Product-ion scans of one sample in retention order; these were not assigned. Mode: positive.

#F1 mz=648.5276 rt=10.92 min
276.1199 <100%>
204.1331 <51%>
204.1607 <19%>
248.1248 <17%>
382.2161 <17%>
581.4235 <17%>
276.1779 <15%>
277.1217 <15%>
181.2253 <14%>
203.1272 <14%>

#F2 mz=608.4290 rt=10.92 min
355.0678 <100%>
239.0891 <47%>
417.0369 <41%>
415.0930 <33%>
356.0682 <29%>
448.2598 <29%>
184.8836 <28%>
127.1612 <27%>
415.0317 <26%>
285.0094 <26%>

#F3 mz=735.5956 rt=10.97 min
253.0638 <100%>
391.2602 <82%>
521.3918 <72%>
392.2605 <40%>
522.3917 <36%>
209.0788 <33%>
409.2727 <32%>
410.2675 <31%>
309.1237 <29%>
735.5957 <28%>

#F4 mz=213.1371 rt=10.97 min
198.1088 <100%>
183.0832 <96%>
213.1392 <85%>
186.0892 <76%>
169.0674 <61%>
197.0976 <59%>
171.0838 <54%>
128.0558 <41%>
184.1053 <41%>
157.0879 <40%>

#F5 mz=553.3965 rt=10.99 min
313.1755 <100%>
550.6246 <94%>
314.1796 <73%>
551.6317 <52%>
311.1822 <33%>
284.1100 <32%>
332.3318 <31%>
181.0402 <30%>
373.0852 <30%>
147.0969 <25%>

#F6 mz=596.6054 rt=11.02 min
311.2910 <100%>
594.5766 <72%>
283.2596 <50%>
312.3231 <47%>
340.3426 <31%>
421.4560 <29%>
485.8919 <28%>
330.3266 <28%>
263.2358 <27%>
338.3432 <27%>

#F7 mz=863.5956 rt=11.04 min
436.2269 <100%>
861.5723 <87%>
863.5876 <71%>
380.1666 <63%>
362.1579 <57%>
859.6011 <54%>
311.1034 <34%>
335.1579 <34%>
369.1765 <32%>
381.1649 <32%>

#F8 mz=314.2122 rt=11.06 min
175.0559 <100%>
188.0647 <55%>
202.0779 <28%>
312.1874 <28%>
132.0739 <20%>
189.0683 <20%>
230.1185 <20%>
172.9697 <19%>
214.0752 <18%>
67.0407 <18%>

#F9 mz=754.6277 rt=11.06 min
253.0659 <100%>
299.0562 <86%>
355.0656 <54%>
359.0203 <46%>
503.1024 <43%>
415.0331 <39%>
307.0745 <37%>
281.0468 <35%>
429.0879 <34%>
339.2793 <29%>

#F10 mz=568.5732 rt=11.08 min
568.5690 <100%>
284.2894 <42%>
181.0464 <40%>
311.2894 <33%>
283.2556 <31%>
313.3203 <19%>
566.4480 <13%>
288.1848 <12%>
113.9451 <11%>
137.0525 <11%>

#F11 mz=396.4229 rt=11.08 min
396.4193 <100%>
130.1543 <24%>
394.2121 <22%>
98.9760 <21%>
394.2667 <21%>
340.3481 <20%>
128.1346 <19%>
248.1643 <18%>
280.9331 <18%>
143.0065 <17%>

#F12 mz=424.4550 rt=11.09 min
424.4488 <100%>
144.1342 <24%>
260.1596 <21%>
139.1076 <20%>
148.1073 <19%>
167.0273 <19%>
253.2583 <19%>
422.4257 <19%>
328.7363 <19%>
165.0814 <18%>

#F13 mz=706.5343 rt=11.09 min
594.3989 <100%>
277.7375 <63%>
703.6533 <55%>
703.5583 <54%>
123.1084 <53%>
396.4068 <53%>
147.0945 <51%>
390.2632 <50%>
172.0974 <49%>
260.1564 <49%>

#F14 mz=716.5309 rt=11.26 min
575.5016 <100%>
576.5016 <49%>
265.2483 <27%>
562.4069 <21%>
84.0870 <18%>
159.1161 <17%>
191.1281 <17%>
648.5696 <17%>
370.3416 <17%>
457.3838 <16%>

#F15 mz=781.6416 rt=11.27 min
297.0947 <100%>
353.1578 <83%>
279.0833 <76%>
336.1424 <20%>
298.0969 <14%>
354.1603 <13%>
280.0860 <11%>
392.2066 <9%>
235.0928 <8%>
465.2845 <8%>

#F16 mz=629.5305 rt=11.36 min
629.5215 <100%>
387.2967 <28%>
181.1073 <23%>
313.2699 <22%>
257.2502 <21%>
285.0056 <21%>
193.1326 <18%>
223.0719 <18%>
468.4523 <17%>
327.2224 <16%>

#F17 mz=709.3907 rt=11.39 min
706.5284 <100%>
462.2804 <72%>
575.4078 <54%>
463.2893 <47%>
705.5209 <45%>
297.0864 <45%>
280.0895 <43%>
164.0244 <37%>
321.9674 <36%>
691.4872 <35%>

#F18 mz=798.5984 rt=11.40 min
798.5906 <100%>
184.0664 <31%>
796.6262 <21%>
133.0935 <10%>
297.0847 <9%>
335.9826 <9%>
181.0510 <9%>
293.1043 <9%>
435.2710 <9%>
64.9411 <8%>

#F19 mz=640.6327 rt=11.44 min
188.0952 <100%>
189.1554 <91%>
285.2883 <86%>
356.3694 <86%>
265.1833 <84%>
233.1685 <80%>
312.3088 <77%>
356.3452 <77%>
637.4399 <76%>
385.0883 <69%>

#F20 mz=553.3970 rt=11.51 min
313.1788 <100%>
553.3897 <27%>
551.6298 <27%>
550.6282 <24%>
314.1798 <19%>
288.1929 <18%>
379.2198 <12%>
377.3508 <11%>
371.1541 <11%>
268.2967 <10%>

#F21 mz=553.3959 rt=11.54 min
313.1773 <100%>
550.6292 <42%>
551.6249 <42%>
553.3913 <40%>
314.1788 <33%>
239.9562 <26%>
263.1964 <22%>
151.0764 <21%>
235.1602 <19%>
236.9209 <19%>

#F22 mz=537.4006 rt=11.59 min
256.3114 <100%>
311.3603 <71%>
332.2534 <50%>
314.2744 <46%>
133.1059 <41%>
279.2309 <41%>
315.2451 <41%>
187.1411 <34%>
266.0135 <34%>
179.1509 <32%>

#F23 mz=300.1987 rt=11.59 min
175.0954 <100%>
147.0918 <59%>
174.0883 <56%>
146.0848 <50%>
151.1619 <39%>
202.1246 <37%>
196.1109 <32%>
269.1752 <30%>
130.0860 <30%>
187.1048 <30%>

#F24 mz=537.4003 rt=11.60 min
256.3116 <100%>
184.9199 <91%>
133.1264 <75%>
266.0158 <62%>
535.4080 <58%>
166.9339 <57%>
401.3670 <57%>
253.2261 <55%>
283.3286 <55%>
427.3958 <55%>

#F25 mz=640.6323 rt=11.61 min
312.3844 <100%>
356.4240 <77%>
123.9615 <66%>
115.0914 <64%>
496.4117 <64%>
431.3539 <63%>
487.2157 <63%>
133.1035 <62%>
297.8552 <62%>
177.1458 <60%>

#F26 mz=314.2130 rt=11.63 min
175.0967 <100%>
188.1051 <59%>
174.0858 <41%>
176.1020 <39%>
189.1124 <39%>
186.0885 <35%>
146.0877 <27%>
146.0374 <23%>
162.0808 <23%>
226.1297 <23%>

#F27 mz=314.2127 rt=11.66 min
175.1348 <100%>
188.1478 <75%>
186.1273 <74%>
146.1189 <63%>
176.1377 <41%>
115.1454 <35%>
147.1253 <30%>
300.2946 <28%>
216.1889 <26%>
174.1347 <25%>

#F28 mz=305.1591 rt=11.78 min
113.1010 <100%>
175.1349 <56%>
99.0058 <41%>
274.2625 <39%>
194.9591 <32%>
135.0352 <32%>
114.9577 <30%>
194.1846 <29%>
130.0385 <28%>
275.2785 <28%>

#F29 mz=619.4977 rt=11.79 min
159.0259 <100%>
617.7511 <81%>
177.1857 <60%>
577.5967 <58%>
227.0467 <53%>
616.6472 <52%>
299.2897 <50%>
111.0780 <49%>
516.4739 <47%>
118.1420 <46%>

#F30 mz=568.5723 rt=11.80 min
133.1367 <100%>
289.0540 <89%>
299.0556 <88%>
136.1711 <81%>
174.1955 <81%>
130.0366 <72%>
566.8755 <72%>
284.2830 <70%>
159.0257 <67%>
238.9995 <67%>

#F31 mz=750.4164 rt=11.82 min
709.6979 <100%>
711.6980 <90%>
710.7046 <80%>
685.7410 <54%>
712.6956 <36%>
184.1480 <33%>
686.7394 <31%>
253.1858 <25%>
365.3647 <23%>
748.9109 <21%>

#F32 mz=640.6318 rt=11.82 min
439.3406 <100%>
177.1877 <96%>
172.1767 <95%>
325.3376 <95%>
336.1658 <95%>
638.6893 <95%>
135.1677 <93%>
351.3589 <89%>
111.0678 <85%>
569.4703 <84%>

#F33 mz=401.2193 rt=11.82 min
130.0387 <100%>
354.3344 <88%>
353.3332 <75%>
198.0584 <57%>
157.0551 <48%>
176.1819 <47%>
399.4642 <42%>
334.2966 <39%>
354.8403 <38%>
324.7922 <37%>

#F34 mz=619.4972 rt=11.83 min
617.7440 <100%>
109.1196 <91%>
343.2815 <83%>
434.2790 <77%>
148.9980 <75%>
266.0833 <75%>
133.1370 <72%>
469.5713 <67%>
577.6055 <65%>
593.6415 <64%>

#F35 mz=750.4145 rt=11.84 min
709.6938 <100%>
711.6968 <92%>
685.7361 <76%>
710.7043 <75%>
184.1516 <57%>
686.7414 <38%>
273.3118 <27%>
747.9115 <24%>
150.1160 <24%>
586.7466 <22%>

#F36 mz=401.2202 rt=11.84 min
352.8338 <100%>
353.8351 <81%>
353.3409 <40%>
354.3319 <28%>
369.2887 <28%>
354.8435 <26%>
130.0396 <25%>
185.0632 <24%>
177.0915 <23%>
157.0546 <22%>

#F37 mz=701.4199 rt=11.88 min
253.1243 <100%>
685.5909 <97%>
686.5870 <30%>
235.1124 <26%>
309.1947 <21%>
685.9578 <11%>
157.1344 <11%>
689.1426 <10%>
282.2074 <10%>
331.3613 <10%>

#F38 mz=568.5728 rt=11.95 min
283.3243 <100%>
312.3889 <99%>
311.3677 <90%>
284.3499 <86%>
158.9944 <85%>
159.1666 <66%>
155.1306 <52%>
479.3569 <52%>
198.0154 <51%>
286.1189 <51%>

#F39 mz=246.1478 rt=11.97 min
175.0957 <100%>
176.0986 <29%>
202.1297 <20%>
244.2195 <19%>
136.0131 <18%>
145.1807 <18%>
143.9964 <17%>
186.0895 <17%>
215.1656 <17%>
134.0822 <16%>

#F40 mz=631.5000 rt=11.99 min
629.4764 <100%>
226.9431 <83%>
150.0914 <59%>
165.0933 <59%>
266.1711 <58%>
101.0528 <57%>
130.9761 <57%>
375.2603 <56%>
479.2823 <56%>
340.3206 <54%>

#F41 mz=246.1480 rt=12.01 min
175.0575 <100%>
159.0594 <51%>
246.1470 <51%>
231.0995 <42%>
244.1987 <35%>
130.0556 <27%>
176.0670 <26%>
174.0519 <24%>
186.0503 <23%>
210.1216 <23%>

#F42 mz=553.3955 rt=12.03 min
313.1763 <100%>
314.1836 <42%>
550.6265 <26%>
551.6239 <21%>
312.1728 <20%>
158.9549 <18%>
263.1979 <17%>
117.9596 <17%>
282.9299 <15%>
281.9702 <14%>

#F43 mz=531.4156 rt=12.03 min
104.9914 <100%>
125.1273 <26%>
474.2916 <21%>
122.9998 <19%>
523.9706 <19%>
129.9786 <18%>
158.9583 <18%>
185.1835 <18%>
160.0027 <18%>
229.1145 <18%>

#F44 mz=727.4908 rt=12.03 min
686.4324 <100%>
727.4808 <79%>
159.1306 <72%>
725.6055 <60%>
725.4715 <54%>
685.4301 <45%>
238.1462 <45%>
305.2032 <45%>
391.8908 <44%>
260.1671 <41%>

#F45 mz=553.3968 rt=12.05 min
313.1799 <100%>
314.1830 <30%>
551.4011 <25%>
551.6365 <25%>
550.6237 <21%>
551.3328 <15%>
98.9779 <14%>
135.1144 <13%>
315.2807 <13%>
175.0883 <13%>

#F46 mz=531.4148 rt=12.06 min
104.9941 <100%>
529.4005 <58%>
131.0040 <48%>
156.9823 <43%>
150.9513 <43%>
260.1659 <43%>
421.2159 <42%>
529.3047 <40%>
529.4787 <40%>
133.0822 <39%>

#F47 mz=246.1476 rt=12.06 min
246.1442 <100%>
175.0569 <72%>
176.0670 <45%>
84.0176 <23%>
159.1134 <22%>
231.1048 <22%>
244.2058 <22%>
208.1055 <20%>
52.9303 <20%>
171.1564 <20%>

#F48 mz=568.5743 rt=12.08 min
286.1777 <100%>
312.3240 <81%>
283.2616 <61%>
311.2927 <48%>
284.2926 <39%>
181.0536 <38%>
237.2231 <38%>
207.1391 <36%>
310.3021 <35%>
285.2986 <33%>

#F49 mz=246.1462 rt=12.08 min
246.1452 <100%>
175.0571 <94%>
186.0487 <52%>
216.0730 <41%>
176.0618 <38%>
174.0864 <33%>
160.0632 <28%>
205.0682 <27%>
147.0617 <27%>
177.1105 <27%>

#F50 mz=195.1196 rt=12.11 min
150.1203 <100%>
168.0747 <47%>
138.1221 <29%>
164.1335 <26%>
178.0559 <25%>
121.0808 <24%>
136.0637 <24%>
181.1656 <22%>
141.0449 <21%>
149.1180 <21%>

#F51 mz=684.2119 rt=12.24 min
429.0885 <100%>
355.0668 <97%>
359.0256 <83%>
430.0860 <51%>
239.0899 <38%>
360.0273 <35%>
221.0803 <35%>
431.0857 <24%>
225.0411 <20%>
400.9853 <19%>

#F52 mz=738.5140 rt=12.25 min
164.0034 <100%>
391.2798 <70%>
597.4854 <59%>
288.1962 <47%>
165.0021 <44%>
286.1771 <41%>
393.2811 <38%>
449.3473 <35%>
292.9608 <35%>
360.2078 <33%>

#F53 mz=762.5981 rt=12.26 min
762.5878 <100%>
760.4843 <13%>
448.3524 <13%>
339.2869 <12%>
147.0992 <12%>
478.2179 <12%>
351.8931 <12%>
357.1894 <12%>
383.9333 <12%>
648.3813 <12%>

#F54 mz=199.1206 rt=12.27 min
183.0868 <100%>
184.0923 <57%>
130.0609 <53%>
185.1147 <50%>
170.0909 <44%>
169.0717 <40%>
115.0500 <36%>
174.0815 <30%>
154.0545 <27%>
170.0700 <27%>

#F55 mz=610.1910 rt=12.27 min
221.0827 <100%>
239.0907 <98%>
355.0645 <88%>
299.0576 <79%>
541.4980 <71%>
356.0745 <63%>
311.2963 <62%>
400.9790 <59%>
418.9828 <58%>
243.9292 <48%>

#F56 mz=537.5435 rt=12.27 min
517.5032 <100%>
299.3025 <72%>
282.2789 <63%>
226.9422 <59%>
281.2865 <58%>
300.3143 <55%>
133.0807 <49%>
178.1157 <48%>
256.2559 <48%>
252.2838 <48%>

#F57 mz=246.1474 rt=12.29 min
175.0590 <100%>
246.1483 <50%>
176.0612 <31%>
189.0734 <28%>
200.0680 <25%>
188.0707 <20%>
191.1225 <20%>
147.9911 <20%>
223.1823 <20%>
190.0815 <19%>

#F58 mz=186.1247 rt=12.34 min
171.0966 <100%>
186.1225 <54%>
184.1079 <42%>
172.0936 <35%>
158.0918 <33%>
143.0751 <32%>
168.0776 <30%>
115.0454 <30%>
116.9624 <28%>
167.0731 <25%>

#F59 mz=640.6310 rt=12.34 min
164.1032 <100%>
638.6155 <88%>
240.1150 <83%>
260.1588 <83%>
287.1893 <81%>
565.3671 <80%>
313.2765 <74%>
565.3198 <74%>
121.1073 <71%>
365.0259 <71%>

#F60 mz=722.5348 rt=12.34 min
705.4985 <100%>
706.5005 <80%>
133.0782 <51%>
707.4962 <50%>
207.1074 <45%>
281.2291 <42%>
281.1790 <41%>
238.1370 <40%>
269.1761 <40%>
706.6360 <40%>

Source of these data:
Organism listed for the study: Bacteria
Instrument: maXis
Health: cystic fibrosis
Method: maXis LC-MS/MS
Medium: ISP2
Material: bacterial culture
Study: CF sputum bacterial isolates
